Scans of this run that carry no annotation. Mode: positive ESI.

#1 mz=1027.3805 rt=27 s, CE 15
865.3573,"100.0"
1023.7234,"91.0"
1015.7241,"69.0"
1003.3339,"58.5"
842.8472,"57.3"
885.0811,"52.9"
713.3947,"41.2"
1017.6724,"38.7"
889.6374,"34.4"
1016.9711,"34.1"
958.3492,"30.0"
1013.5369,"29.1"
1024.4891,"28.2"
885.8422,"27.9"
998.0924,"27.2"
756.1927,"26.3"
643.8218,"24.5"
841.6859,"22.6"

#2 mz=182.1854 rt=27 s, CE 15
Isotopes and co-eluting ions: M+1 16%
137.1014,"100.0"
89.1731,"36.3"

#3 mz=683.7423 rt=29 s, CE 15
542.7234,"100.0"
612.5745,"88.9"
629.9340,"74.2"
655.0166,"68.7"
568.5490,"43.7"
611.4595,"38.9"
623.3743,"36.5"
670.6543,"36.3"
593.5276,"36.1"
615.1494,"31.0"
640.7012,"26.7"
557.2345,"22.4"
601.2826,"21.6"
558.3577,"20.5"
647.8641,"19.8"
551.8157,"18.1"
585.2211,"17.2"
405.4474,"16.2"

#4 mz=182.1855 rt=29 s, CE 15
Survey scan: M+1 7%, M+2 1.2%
139.0513,"100.0"
142.0684,"55.4"
111.0612,"41.9"
182.1831,"40.6"
99.9711,"37.8"
139.9633,"37.8"
97.9619,"30.6"
138.0408,"21.6"

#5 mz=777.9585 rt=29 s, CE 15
697.0703,"100.0"
681.2772,"93.7"
675.6891,"80.0"
688.1965,"72.3"
743.8992,"59.9"
633.9147,"55.6"
679.0961,"53.6"
588.7574,"47.2"
677.2938,"46.4"
681.2869,"46.4"
631.4114,"43.6"
739.1611,"42.1"
721.7261,"39.3"
692.5549,"37.1"
565.1028,"36.5"
739.7740,"35.0"
611.0553,"34.4"
670.1821,"34.4"

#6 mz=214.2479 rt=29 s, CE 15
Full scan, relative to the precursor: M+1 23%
214.2508,"100.0"
200.7666,"69.9"
106.9686,"50.0"
160.1068,"29.5"
95.0780,"23.1"
166.9474,"21.8"
157.0721,"17.9"

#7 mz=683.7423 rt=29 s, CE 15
521.2166,"100.0"
503.8804,"99.2"
579.0066,"84.4"
553.7348,"84.0"
607.1290,"79.8"
506.1747,"78.6"
531.1360,"71.0"
415.4021,"66.0"
485.6885,"65.6"
624.0353,"57.6"
640.4463,"53.8"
599.8571,"53.4"
614.1331,"53.1"
625.0925,"52.7"
602.2716,"51.5"
373.1590,"46.9"
598.6061,"46.2"
284.2225,"45.8"

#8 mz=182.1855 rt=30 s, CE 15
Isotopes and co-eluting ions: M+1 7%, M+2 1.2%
100.1044,"100.0"
156.0827,"93.9"
129.0393,"71.3"
98.9532,"68.0"
101.0098,"61.6"
182.1833,"55.1"

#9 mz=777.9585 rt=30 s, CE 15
705.9146,"100.0"
445.4130,"99.7"
693.1442,"93.4"
755.5027,"64.9"
635.6606,"58.0"
730.0444,"56.7"
754.3107,"50.9"
750.6935,"49.2"
635.1657,"49.0"
697.9230,"49.0"
715.6658,"46.2"
717.3378,"41.5"
660.2885,"40.7"
492.2003,"39.9"
613.9722,"38.1"
522.3250,"37.3"
753.0099,"36.8"
710.4782,"36.6"

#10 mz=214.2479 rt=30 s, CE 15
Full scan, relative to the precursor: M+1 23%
214.2519,"100.0"
106.9670,"36.3"
199.0884,"15.3"
187.0897,"14.7"
175.0847,"13.7"
77.0297,"10.5"
199.9228,"10.0"
155.0640,"8.9"

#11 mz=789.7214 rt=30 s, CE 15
741.6033,"100.0"
758.9808,"91.2"
768.0644,"79.9"
683.7578,"71.5"
757.6798,"64.7"
758.1194,"64.6"
745.8535,"63.6"
700.3622,"63.2"
769.8944,"61.2"
712.7993,"60.6"
698.4717,"59.6"
694.8064,"59.4"
765.2647,"59.2"
781.8572,"56.5"
785.7534,"52.8"
700.8807,"46.0"
749.2656,"40.8"
694.8425,"40.3"

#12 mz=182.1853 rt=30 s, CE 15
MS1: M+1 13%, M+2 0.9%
182.1891,"100.0"
121.0651,"96.1"
153.8108,"86.5"
69.9162,"84.6"
100.1048,"82.7"
153.0647,"53.9"
127.0476,"48.1"
86.0504,"44.2"
140.0751,"42.3"
116.9227,"30.8"
97.9597,"26.9"

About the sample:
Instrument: Waters SYNAPT G2-S
